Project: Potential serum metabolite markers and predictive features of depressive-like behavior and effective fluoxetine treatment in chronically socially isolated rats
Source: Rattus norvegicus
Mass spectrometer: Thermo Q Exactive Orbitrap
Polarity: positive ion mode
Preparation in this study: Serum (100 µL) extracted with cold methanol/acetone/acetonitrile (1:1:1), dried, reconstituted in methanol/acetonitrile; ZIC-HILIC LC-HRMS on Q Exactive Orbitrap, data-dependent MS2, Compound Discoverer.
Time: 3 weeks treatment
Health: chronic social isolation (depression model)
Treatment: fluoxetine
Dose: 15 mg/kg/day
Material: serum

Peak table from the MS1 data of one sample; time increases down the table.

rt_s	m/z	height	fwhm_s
399	251.048	7.1e4	16
399	181.041	6.9e4	43
399	130.061	6.8e4	46
399	257.112	6.7e4	23
399	109.076	5.9e4	20
399	60.019	5.8e4	13
399	232.154	5.6e4	33
399	126.018	5.5e4	49
399	130.065	5.4e4	36
399	122.060	5.1e4	23
399	92.110	4.6e4	16
399	230.175	4.0e4	46
399	216.068	3.9e4	43
399	137.998	3.7e4	33
399	154.050	3.6e4	33
399	238.080	3.6e4	36
399	215.979	3.4e4	33
399	60.056	3.4e4	23
399	157.006	3.3e4	59
399	71.013	3.3e4	149
399	141.958	3.3e4	39
399	133.063	3.2e4	106
403	184.063	1.5e6	13
403	218.113	1.1e6	13
403	84.057	1.0e6	73
403	365.242	7.7e5	10
403	201.087	7.2e5	13
403	74.096	6.7e5	165
403	213.123	6.4e5	16
403	159.076	5.9e5	10
403	321.126	4.2e5	13
403	130.122	3.6e5	13
403	188.128	3.5e5	16
403	83.069	1.7e5	43
403	275.138	1.6e5	10
403	88.112	1.2e5	23
403	809.579	1.2e5	13
403	811.595	1.1e5	10
403	303.070	1.1e5	16
403	205.097	1.1e5	13
